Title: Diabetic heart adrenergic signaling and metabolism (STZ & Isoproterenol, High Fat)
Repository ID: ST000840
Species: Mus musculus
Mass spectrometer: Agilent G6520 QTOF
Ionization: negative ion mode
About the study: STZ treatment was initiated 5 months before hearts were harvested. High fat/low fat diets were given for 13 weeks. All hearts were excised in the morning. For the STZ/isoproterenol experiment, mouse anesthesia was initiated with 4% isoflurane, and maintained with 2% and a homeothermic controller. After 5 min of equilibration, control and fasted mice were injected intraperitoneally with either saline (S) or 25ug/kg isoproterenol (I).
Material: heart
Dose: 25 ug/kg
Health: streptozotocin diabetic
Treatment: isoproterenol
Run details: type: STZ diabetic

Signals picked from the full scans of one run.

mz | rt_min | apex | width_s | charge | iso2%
232.910 | 33.53 | 8.6e2 | 24 | - | -
422.208 | 33.53 | 8.4e2 | 17 | - | -
391.270 | 33.57 | 9.2e2 | 80 | - | -
701.469 | 33.58 | 2.1e3 | 86 | - | -
1159.960 | 33.58 | 8.6e2 | 12 | - | -
848.522 | 33.65 | 2.7e3 | 10 | - | -
794.536 | 33.65 | 1.0e3 | 8 | - | -
991.916 | 33.65 | 8.3e2 | 101 | - | -
864.537 | 33.67 | 1.5e3 | 55 | - | -
842.521 | 33.67 | 1.0e3 | 41 | - | -
764.498 | 33.67 | 9.0e2 | 31 | - | -
849.503 | 33.68 | 1.5e3 | 11 | - | -
700.493 | 33.70 | 9.2e2 | 11 | - | -
465.110 | 33.72 | 9.7e2 | 30 | - | -
908.572 | 33.72 | 8.6e2 | 64 | - | -
703.469 | 33.75 | 1.2e3 | 69 | - | -
702.472 | 33.75 | 9.0e2 | 23 | - | -
850.479 | 33.77 | 1.3e3 | 24 | - | -
828.959 | 33.78 | 1.1e3 | 83 | - | -
1159.948 | 33.83 | 9.5e2 | 21 | - | -
233.032 | 33.85 | 8.7e2 | 23 | - | -
794.531 | 33.91 | 1.3e3 | 15 | - | -
631.520 | 33.91 | 1.2e3 | 81 | - | -
275.093 | 33.91 | 9.4e2 | 71 | - | -
247.034 | 33.95 | 1.2e3 | 28 | - | -
331.252 | 33.96 | 1.0e3 | 17 | - | -
329.232 | 33.96 | 9.7e2 | 8 | - | -
233.029 | 33.96 | 8.6e2 | 14 | - | -
232.990 | 33.98 | 9.1e2 | 49 | - | -
751.506 | 33.98 | 8.7e2 | 15 | - | -
849.494 | 34.00 | 1.5e3 | 10 | - | -
874.520 | 34.00 | 9.2e2 | 15 | - | -
282.237 | 34.01 | 8.8e2 | 32 | - | -
592.842 | 34.05 | 9.4e2 | 58 | - | -
256.223 | 34.06 | 1.3e3 | 39 | - | -
672.519 | 34.06 | 8.3e2 | 10 | - | -
886.520 | 34.10 | 1.3e3 | 77 | - | -
794.533 | 34.10 | 1.0e3 | 7 | - | -
750.503 | 34.10 | 9.3e2 | 8 | - | -
775.500 | 34.15 | 9.5e2 | 16 | - | -
289.045 | 34.15 | 9.3e2 | 27 | - | -
834.544 | 34.15 | 9.0e2 | 45 | - | -
176.034 | 34.16 | 1.4e3 | 32 | - | -
873.564 | 34.20 | 1.5e3 | 66 | - | -
885.518 | 34.21 | 2.6e3 | 80 | - | -
442.116 | 34.23 | 1.3e3 | 60 | - | -
248.960 | 34.23 | 1.2e3 | 75 | - | -
874.516 | 34.28 | 8.7e2 | 14 | - | -
247.031 | 34.35 | 1.2e3 | 14 | - | -
677.508 | 34.35 | 1.1e3 | 28 | - | -
232.910 | 34.35 | 9.4e2 | 47 | - | -
657.531 | 34.36 | 9.1e2 | 9 | - | -
282.236 | 34.36 | 8.3e2 | 24 | - | -
465.112 | 34.40 | 9.8e2 | 15 | - | -
256.223 | 34.43 | 1.2e3 | 23 | - | -
874.503 | 34.43 | 9.3e2 | 14 | - | -
1159.951 | 34.45 | 9.7e2 | 57 | - | -
442.115 | 34.46 | 1.2e3 | 36 | - | -
818.530 | 34.46 | 1.1e3 | 17 | - | -
176.034 | 34.48 | 1.5e3 | 32 | - | -
233.030 | 34.48 | 9.4e2 | 17 | - | -
602.484 | 34.54 | 1.3e3 | 13 | - | -
391.267 | 34.61 | 8.8e2 | 12 | - | -
819.572 | 34.63 | 8.3e2 | 21 | - | -
844.563 | 34.64 | 1.0e3 | 17 | - | -
247.030 | 34.66 | 1.1e3 | 11 | - | -
851.472 | 34.68 | 8.9e2 | 50 | - | -
407.136 | 34.69 | 9.1e2 | 11 | - | -
672.532 | 34.69 | 8.6e2 | 8 | - | -
465.114 | 34.71 | 1.1e3 | 10 | - | -
677.500 | 34.74 | 1.0e3 | 27 | - | -
818.541 | 34.74 | 9.6e2 | 7 | - | -
325.014 | 34.81 | 8.9e2 | 23 | - | -
592.840 | 34.86 | 8.5e2 | 49 | 2 | -
247.032 | 34.89 | 1.1e3 | 8 | - | -
